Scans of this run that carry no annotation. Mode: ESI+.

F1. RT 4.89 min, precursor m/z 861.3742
# S [>30%]
149.0708 155.0701 193.0969 217.1068 219.0761 259.1073
# M [10-30%]
111.0442 173.0807 175.0865 213.1019 365.1701 433.2061
# W [<10%]
83.0496 107.0705 156.0734 175.0502 215.1177 220.0794 231.1124 241.0966 260.1105 261.1329 281.1129 303.1332 323.1134 366.1733 581.2703 861.3749

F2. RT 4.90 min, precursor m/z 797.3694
# S [>30%]
155.0701 259.1073
# M [10-30%]
111.0442 149.0708 173.0807 193.0969 217.1068 231.1124 260.1105 303.1333 797.3685
# W [<10%]
83.0496 127.0753 129.0546 156.0734 175.0500 213.1019 215.1176 241.0967 261.1333 285.1230 347.1594 365.1700 389.1804 433.2061 475.2061 519.2325 649.3057

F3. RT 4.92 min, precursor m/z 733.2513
# S [>30%]
155.0700 251.0798 273.0641 361.1164 733.2577
# M [10-30%]
163.0275 217.1067 291.0746 649.3049
# W [<10%]
111.0442 119.0014 130.1590 145.0161 173.0807 181.0379 207.0535 252.0833 255.0535 274.0671 299.0807 317.0901 362.1198 471.1532 489.1611 605.2791 687.2508 705.2623 706.2617

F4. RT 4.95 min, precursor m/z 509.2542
# S [>30%]
509.2569
# W [<10%]
257.1361 301.1614

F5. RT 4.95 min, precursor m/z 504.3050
# S [>30%]
103.0757
# M [10-30%]
147.1014 207.0865
# W [<10%]
87.0445 89.0602 95.0163 104.0790 109.0318 115.0755 135.0471 147.0471 148.1049 159.1015 163.0603 167.0553 179.0732 181.0708 191.0732 191.1275 193.0708 195.0505 208.0873 219.0871 235.0990 251.1125 252.1135 263.1127 295.1388

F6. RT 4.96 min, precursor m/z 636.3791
# S [>30%]
103.0757
# M [10-30%]
147.0471 147.1014
# W [<10%]
87.0445 89.0602 95.0163 104.0789 115.0756 117.0911 121.0317 133.0859 148.1048 155.0701 159.1015 165.0577 167.0554 169.0348 181.0709 191.0731 193.0708 195.0504 207.0865 235.0993 251.1125 263.1126 295.1387 447.3474 636.3785

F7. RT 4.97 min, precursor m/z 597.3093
# S [>30%]
597.3092
# W [<10%]
103.0757 155.0700 217.1065 345.1940 389.2144

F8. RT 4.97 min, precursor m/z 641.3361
# S [>30%]
641.3353
# W [<10%]
103.0757 155.0722 217.1067 433.2422

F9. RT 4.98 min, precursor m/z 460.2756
# S [>30%]
103.0757 147.1014
# M [10-30%]
207.0865
# W [<10%]
87.0445 89.0602 95.0164 104.0790 109.0318 115.0755 121.0319 135.0472 147.0472 148.1048 155.0699 159.1015 163.0601 167.0556 179.0732 181.0709 182.0719 191.0731 208.0873 235.0992 251.1124 252.1147 263.1127 295.1389

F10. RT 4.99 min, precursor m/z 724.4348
# S [>30%]
103.0757
# M [10-30%]
147.0471 147.1014 155.0701
# W [<10%]
87.0445 89.0602 95.0163 101.0601 104.0790 111.0442 115.0755 117.0912 133.0859 148.1049 159.1015 167.0554 173.0808 181.0719 191.0732 207.0865 217.1068 235.0994 251.1123 263.1126 273.0644 344.1302 401.1456 724.4301

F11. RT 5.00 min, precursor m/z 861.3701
# S [>30%]
149.0709 155.0701 173.0808 193.0970 217.1068 219.0762 259.1074
# M [10-30%]
111.0443 156.0735 261.1331 323.1136 365.1702 433.2063
# W [<10%]
107.0718 129.0546 158.1175 175.0504 175.0867 213.1019 215.1174 231.1129 241.0968 260.1150 281.1128 303.1331 366.1737 435.1749 581.2702

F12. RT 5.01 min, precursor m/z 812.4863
# S [>30%]
103.0757 155.0701
# M [10-30%]
89.0611 101.0600 111.0443 147.0471 147.1015 156.0734 173.0807 217.1068
# W [<10%]
83.0505 87.0445 95.0163 99.0455 104.0791 115.0770 117.0911 133.0876 159.1036 191.0761 207.0864 218.1100 251.1128 261.1328 433.2060 434.2106 795.3706 812.4923

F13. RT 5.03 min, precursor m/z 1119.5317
# S [>30%]
155.0701 217.1068 259.1073
# M [10-30%]
111.0442 149.0708 173.0807 193.0970 365.1701 433.2063
# W [<10%]
83.0496 127.0754 129.0546 156.0735 175.0501 175.0866 213.1019 215.1176 218.1100 231.1124 241.0963 260.1105 261.1330 303.1334 389.1800 434.2092 581.2690 649.3055 865.4031

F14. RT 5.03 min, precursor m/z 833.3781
# S [>30%]
111.0442 155.0701 173.0806 217.1067 833.3759
# M [10-30%]
129.0546 229.1066 433.2063
# W [<10%]
83.0496 101.0600 112.0475 123.0806 127.0754 147.0650 147.0802 156.0734 174.0841 175.0750 185.0805 199.0963 218.1101 247.0962 261.1328 345.1535 371.1697 389.1798 434.2094 649.3052

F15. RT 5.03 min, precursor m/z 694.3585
# S [>30%]
155.0701 173.0807 217.1069
# M [10-30%]
111.0443 156.0735 649.3059 677.3012
# W [<10%]
83.0497 89.0602 101.0601 103.0756 114.0929 127.0755 129.0547 157.0861 158.1174 174.0845 199.0963 201.1118 215.0914 218.1104 261.1330 389.1798 433.2063 605.2825 650.3093 678.3029 694.3564

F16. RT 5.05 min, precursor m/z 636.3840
# S [>30%]
103.0757 155.0702
# M [10-30%]
99.0445 111.0456 147.0470 147.1015 173.0808 217.1067
# W [<10%]
83.0497 87.0446 89.0602 104.0802 115.0768 123.0920 127.0756 129.0548 133.0859 149.0729 156.0736 158.1179 159.1036 191.0761 193.1004 207.0899 219.0804 251.1120 261.1377 268.9828

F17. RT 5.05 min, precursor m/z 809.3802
# S [>30%]
155.0701 217.1068
# M [10-30%]
99.0444 101.0600 111.0443 173.0807 433.2066
# W [<10%]
83.0496 89.0602 123.0917 127.0753 129.0547 149.0710 156.0736 161.0828 193.0970 199.0965 219.0761 259.1117 261.1331 315.1438 317.1592 365.1703 389.1796 434.2081 531.2446 533.2588 649.3057

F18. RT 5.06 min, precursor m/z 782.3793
# S [>30%]
155.0701 173.0807 217.1068
# M [10-30%]
111.0443 433.2061
# W [<10%]
83.0497 87.0445 99.0445 101.0601 103.0757 114.0916 129.0546 149.0711 156.0757 158.1176 185.0833 199.0967 229.1071 261.1328 271.1174 389.1801 401.1794 434.2096 605.2841 649.3052 693.3308 765.3526 766.3536

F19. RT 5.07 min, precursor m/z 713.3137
# S [>30%]
155.0701 173.0807 217.1068 219.0761
# M [10-30%]
111.0442 156.0757 261.1327 281.1129 433.2062
# W [<10%]
83.0497 89.0601 103.0757 107.0705 127.0754 129.0547 158.1180 174.0840 175.0863 193.0972 199.0965 218.1102 220.0794 263.1027 325.1386 389.1805 434.2103 435.1839 713.3134

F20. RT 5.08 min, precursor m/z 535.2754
# S [>30%]
129.0910 155.0701 173.0807 217.1068
# M [10-30%]
103.0757 111.0443 114.0915 123.0804 158.1174 433.2066
# W [<10%]
83.0496 85.0653 89.0602 99.0445 129.0547 130.0945 133.1012 149.0708 156.0733 174.0842 191.1276 218.1102 219.0765 261.1329 297.1231 330.1903 345.1904 389.1791

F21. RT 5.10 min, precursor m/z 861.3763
# S [>30%]
149.0708 155.0701 193.0969 217.1068 219.0761 365.1701
# M [10-30%]
111.0442 173.0807 259.1073 433.2062 861.3749
# W [<10%]
83.0496 107.0705 129.0545 156.0734 175.0864 220.0793 231.1125 241.0966 260.1107 261.1328 281.1128 303.1333 321.1440 347.1598 366.1734 435.1738 581.2697

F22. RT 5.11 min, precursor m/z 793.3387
# S [>30%]
123.0918 149.0709 155.0702 193.0971 217.1068 219.0763 259.1076 365.1705
# M [10-30%]
107.0718 111.0456 173.0808 215.1180 233.1286 255.1337 297.1342 323.1140
# W [<10%]
89.0611 150.0748 175.0527 213.1020 231.1124 241.0963 281.1125 366.1812 403.1968 513.2354 539.2123 793.3355

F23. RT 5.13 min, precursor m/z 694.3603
# S [>30%]
155.0702
# M [10-30%]
111.0443 156.0735 173.0808 217.1068 649.3061
# W [<10%]
83.0497 83.0861 89.0602 101.0600 112.0475 113.0599 127.0754 129.0547 137.0596 174.0841 199.0965 218.1103 261.1329 262.1365 389.1802 401.1807 402.1843 433.2069 434.2101 605.2805 606.2822 650.3102

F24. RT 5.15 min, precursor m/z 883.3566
# S [>30%]
155.0701 883.3569
# M [10-30%]
173.0807 217.1068
# W [<10%]
83.0497 101.0602 111.0443 127.0755 129.0547 149.0708 156.0735 174.0842 199.0962 218.1105 219.0761 261.1328 389.1797 433.2061 434.2087 561.2538 605.2778 649.3091 650.3119 709.3138 717.2858 735.2916 736.2955 865.4022

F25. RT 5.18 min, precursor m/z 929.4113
# S [>30%]
155.0700 217.1067 219.0761
# M [10-30%]
111.0442 173.0807 433.2062
# W [<10%]
83.0496 89.0601 107.0705 127.0753 129.0546 156.0733 174.0840 175.0502 199.0963 201.0653 218.1101 220.0793 261.1328 263.1023 281.1125 325.1388 389.1799 434.2097 435.1734 649.3054 650.3087 929.4099

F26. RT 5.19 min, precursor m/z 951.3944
# S [>30%]
951.3929
# W [<10%]
111.0455 114.0929 155.0701 156.0759 158.1196 173.0833 217.1071 219.0803 473.2090 759.3434 777.3685 907.4038 908.4053

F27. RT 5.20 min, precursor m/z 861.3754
# S [>30%]
149.0708 155.0701 193.0969 217.1068 219.0761 259.1073 365.1701
# M [10-30%]
111.0442 173.0807 323.1131 433.2060
# W [<10%]
83.0496 89.0601 107.0705 156.0733 175.0501 175.0865 213.1019 231.1124 241.0966 255.1337 260.1104 261.1329 281.1130 303.1334 366.1733 581.2696 861.3741

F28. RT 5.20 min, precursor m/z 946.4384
# S [>30%]
155.0701 217.1068 219.0761
# M [10-30%]
111.0442 173.0807 433.2065
# W [<10%]
83.0496 89.0601 107.0705 127.0754 129.0546 156.0734 174.0838 199.0963 201.0654 218.1101 220.0793 261.1329 263.1022 281.1127 325.1389 389.1799 434.2094 435.1734 649.3058 650.3091 929.4113 930.4139

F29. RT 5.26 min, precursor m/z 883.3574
# S [>30%]
883.3568
# M [10-30%]
155.0702
# W [<10%]
83.0505 103.0770 111.0457 114.0931 123.0933 127.0767 129.0563 149.0710 156.0749 173.0809 175.0890 193.1003 207.1154 217.1069 219.0765 233.0939 259.1103 261.1364 389.1855 433.2057 558.2275 558.7192 561.2654 709.3244 717.2943 735.3082

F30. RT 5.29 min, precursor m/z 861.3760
# S [>30%]
149.0709 155.0702 173.0809 217.1069 219.0763 259.1076
# M [10-30%]
111.0443 193.0971 213.1053 323.1132 365.1703 433.2064
# W [<10%]
89.0611 103.0757 107.0718 156.0735 175.0503 175.0869 231.1127 241.1012 255.1340 260.1113 261.1333 281.1130 303.1336 366.1745 581.2698 861.3730

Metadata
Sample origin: Homo sapiens
Acquired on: Q Exactive
Study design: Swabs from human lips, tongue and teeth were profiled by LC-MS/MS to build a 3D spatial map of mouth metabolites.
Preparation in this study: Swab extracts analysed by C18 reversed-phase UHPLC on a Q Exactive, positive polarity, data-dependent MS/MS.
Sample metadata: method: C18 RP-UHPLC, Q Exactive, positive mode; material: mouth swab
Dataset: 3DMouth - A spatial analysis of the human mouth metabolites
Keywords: Human, Swab, Mouth, Teeth
